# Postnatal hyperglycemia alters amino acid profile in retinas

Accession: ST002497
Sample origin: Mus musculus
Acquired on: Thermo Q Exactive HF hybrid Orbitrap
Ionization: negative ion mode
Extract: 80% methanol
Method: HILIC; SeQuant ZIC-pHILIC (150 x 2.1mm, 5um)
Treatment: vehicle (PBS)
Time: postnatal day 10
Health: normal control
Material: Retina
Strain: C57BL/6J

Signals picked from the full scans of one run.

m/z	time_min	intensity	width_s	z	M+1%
117.0446	5.77	1.8e4	30	-	-
270.1106	5.77	1.7e4	15	-	-
232.0834	5.77	1.6e4	22	-	-
578.1540	5.77	1.6e4	20	-	-
96.0079	5.77	1.6e4	40	-	-
94.9965	5.77	1.5e4	25	-	-
93.0177	5.80	3.8e4	23	-	-
457.1345	5.80	2.9e4	17	-	-
312.0948	5.80	2.3e4	21	-	-
83.0248	5.80	1.6e4	11	-	-
599.1324	5.80	1.6e4	22	-	-
200.0014	5.80	1.5e4	13	-	-
105.0446	5.82	1.4e5	17	-	-
202.0726	5.82	8.7e4	12	-	-
210.0777	5.82	5.9e4	12	-	-
204.0883	5.82	5.6e4	20	-	-
540.1759	5.82	4.8e4	18	-	-
243.0995	5.82	4.4e4	20	-	-
183.0667	5.82	4.2e4	20	-	-
211.0731	5.82	4.2e4	20	-	-
228.0885	5.82	4.0e4	20	-	-
133.0590	5.82	3.8e4	11	-	-
187.0728	5.82	3.1e4	20	-	-
188.0932	5.82	3.1e4	13	-	-
133.0396	5.82	2.9e4	8	-	-
220.0391	5.82	2.9e4	18	-	-
266.1692	5.82	2.4e4	16	-	-
172.0699	5.82	2.2e4	27	-	-
222.8511	5.82	2.1e4	23	-	-
114.0185	5.82	2.0e4	58	-	-
197.0572	5.82	1.8e4	29	-	-
639.1512	5.82	1.8e4	21	-	-
282.1106	5.82	1.7e4	19	-	-
107.0555	5.82	1.6e4	19	-	-
151.0695	5.82	1.5e4	25	-	-
332.0611	5.85	8.8e4	27	-	-
106.0204	5.85	5.6e4	8	-	-
577.1507	5.85	4.8e4	22	-	-
217.1187	5.85	3.5e4	25	-	-
499.1595	5.85	2.6e4	29	-	-
133.0147	5.85	2.6e4	7	-	-
327.1057	5.85	2.3e4	18	-	-
131.0702	5.85	2.1e4	41	-	-
346.0154	5.85	2.0e4	29	-	-
168.0768	5.85	1.6e4	31	-	-
274.0930	5.85	1.5e4	17	-	-
126.0548	5.85	1.5e4	42	-	-
267.0867	5.87	7.4e4	18	-	-
477.1773	5.87	5.2e4	26	-	-
155.0451	5.87	4.1e4	22	-	-
400.1126	5.87	3.0e4	18	-	-
223.0753	5.87	2.8e4	9	-	-
637.1606	5.87	2.5e4	19	-	-
448.0405	5.87	2.0e4	34	-	-
227.2010	5.89	1.6e4	75	-	-
151.0059	5.91	2.6e4	18	-	-
329.0671	5.91	2.5e4	31	-	-
242.1041	5.91	1.9e4	21	-	-
134.1015	5.91	1.8e4	16	-	-
112.0392	5.93	2.0e4	195	-	-
190.0364	5.93	1.7e4	17	-	-
443.0730	5.93	1.5e4	14	-	-
187.0616	5.95	5.6e4	8	-	-
137.0457	5.95	3.1e4	20	-	-
241.0838	5.95	2.9e4	20	-	-
133.0396	5.95	2.5e4	6	-	-
120.0191	5.95	2.4e4	20	-	-
123.0665	5.95	2.3e4	8	-	-
159.0303	5.95	1.9e4	21	-	-
237.0545	5.95	1.9e4	19	-	-
181.0721	5.95	1.8e4	6	-	-
143.0351	5.95	1.8e4	5	-	-
170.0462	5.95	1.8e4	20	-	-
119.0349	5.95	1.7e4	18	-	-
215.0679	5.95	1.6e4	19	-	-
223.0753	5.97	2.9e4	9	-	-
507.1821	6.00	3.9e4	14	1	26
403.1160	6.00	3.4e4	21	-	-
378.0724	6.00	3.3e4	13	-	-
421.0912	6.00	2.1e4	21	-	-
189.0032	6.02	1.1e5	21	1	7
195.0324	6.02	4.5e4	18	-	-
218.1601	6.02	4.2e4	14	-	-
236.0922	6.02	1.9e4	23	-	-
309.1123	6.04	9.9e4	24	1	15
391.1042	6.04	6.3e4	14	1	14
161.0081	6.04	2.7e4	23	-	-
219.1000	6.04	2.4e4	22	-	-
529.1641	6.04	1.6e4	13	-	-
153.9933	6.04	1.5e4	15	-	-
117.0181	6.06	7.5e4	24	-	-
438.2174	6.06	3.3e4	14	-	-
134.0746	6.08	5.4e4	5	-	-
71.0126	6.08	5.4e4	25	-	-
187.0616	6.08	3.1e4	7	-	-
133.0396	6.08	2.0e4	17	-	-
210.9853	6.08	1.9e4	27	-	-
185.0825	6.08	1.9e4	8	-	-
188.0935	6.08	1.7e4	10	-	-
223.0749	6.08	1.6e4	9	-	-
106.0598	6.10	3.8e4	5	-	-
218.0455	6.10	3.7e4	15	-	-
144.0291	6.10	3.4e4	19	-	-
146.0811	6.12	5.8e4	23	-	-
274.1117	6.14	6.1e4	27	1	15
137.0345	6.14	4.7e4	25	-	-
188.0553	6.14	4.5e4	18	-	-
343.1178	6.14	3.7e4	13	-	-
322.0768	6.14	3.5e4	17	-	-
346.0494	6.14	3.2e4	18	-	-
459.1961	6.14	1.8e4	15	-	-
302.0596	6.14	1.6e4	13	-	-
220.1096	6.14	1.5e4	23	-	-
262.0670	6.16	8.0e4	18	1	12
281.0988	6.16	7.1e4	19	1	10
392.0687	6.16	5.6e4	16	-	-
218.0439	6.16	4.1e4	9	-	-
196.1335	6.16	2.1e4	26	-	-
368.0313	6.16	1.6e4	14	-	-
122.9664	6.18	7.6e4	31	-	-
110.9568	6.18	7.3e4	13	-	-
197.0420	6.20	2.1e4	14	-	-
180.0405	6.23	1.9e4	19	-	-
401.0777	6.23	1.6e4	30	-	-
184.9670	6.25	4.6e4	33	-	-
173.9565	6.25	2.7e4	25	-	-
232.9241	6.25	2.3e4	21	-	-
188.9384	6.27	1.1e5	31	-	-
228.9313	6.27	8.4e4	24	-	-
294.9033	6.27	2.8e4	20	-	-
298.9133	6.27	2.0e4	24	-	-
276.9313	6.27	1.7e4	30	-	-
272.0184	6.27	1.7e4	27	-	-
203.8336	6.27	1.7e4	51	-	-
204.9125	6.27	1.6e4	31	-	-
301.0722	6.27	1.6e4	9	-	-
350.0507	6.29	6.4e4	14	1	12
94.9625	6.29	2.5e4	33	-	-
162.9590	6.32	1.1e5	32	-	-
166.9564	6.32	5.8e4	31	-	-
218.0079	6.32	4.9e4	11	-	-
148.0063	6.32	4.1e4	19	-	-
194.9390	6.32	3.3e4	32	-	-
134.9720	6.32	2.9e4	26	-	-
206.0461	6.32	2.8e4	34	-	-
334.8963	6.32	2.7e4	16	-	-
215.1282	6.32	2.6e4	24	-	-
220.0050	6.32	1.7e4	11	-	-
168.0127	6.34	7.3e4	21	-	-
250.0362	6.34	2.7e4	29	-	-
339.9829	6.34	2.3e4	19	-	-
156.9540	6.34	1.6e4	20	-	-
256.9190	6.36	1.0e5	12	-	-
164.0568	6.36	9.2e4	18	-	-
190.0170	6.36	4.4e4	19	-	-
167.9307	6.36	2.6e4	14	-	-
188.8966	6.39	1.4e5	10	-	-
187.9990	6.39	9.2e4	15	-	-
190.8937	6.39	8.6e4	10	-	-
258.9160	6.39	4.3e4	12	-	-
271.9611	6.39	3.6e4	11	-	-
190.0724	6.39	3.3e4	8	-	-
227.9918	6.39	3.3e4	18	-	-
106.0201	6.39	3.2e4	29	-	-
202.0722	6.39	2.8e4	11	-	-
293.9640	6.39	2.0e4	17	-	-
122.9455	6.39	2.0e4	14	-	-
133.0508	6.41	1.2e5	14	-	-
88.0392	6.41	6.2e4	40	-	-
256.9702	6.41	2.6e4	15	-	-
144.0655	6.41	1.9e4	22	-	-
203.0318	6.43	3.2e4	15	-	-
94.9965	6.43	2.2e4	42	-	-
243.0246	6.43	1.8e4	14	-	-
93.0002	6.45	7.1e4	27	-	-
163.0390	6.45	2.1e4	17	-	-
167.0202	6.48	6.7e4	22	1	21
135.0440	6.48	3.2e4	20	-	-
82.9664	6.48	2.7e4	17	-	-
204.0327	6.50	2.1e4	23	-	-
218.0099	6.52	1.8e4	14	-	-
210.0434	6.52	1.6e4	20	-	-
161.0459	6.55	2.7e4	21	-	-
371.0083	6.60	4.5e4	16	-	-
205.8318	6.60	1.5e4	51	-	-
116.9273	6.63	7.4e4	14	-	-
111.0390	6.63	2.9e4	11	-	-
435.0891	6.63	2.8e4	22	-	-
118.9171	6.63	2.3e4	9	-	-
348.0685	6.63	1.8e4	21	-	-
349.0264	6.63	1.7e4	18	-	-
509.1138	6.66	6.1e4	14	1	22
103.0576	6.66	3.9e4	19	-	-
381.0063	6.66	3.4e4	19	-	-
454.1501	6.66	2.9e4	18	-	-
531.0959	6.66	2.7e4	14	-	-
200.0554	6.66	2.6e4	22	-	-
309.0338	6.66	2.0e4	16	-	-
142.0498	6.66	2.0e4	22	-	-
296.0997	6.66	1.8e4	27	-	-
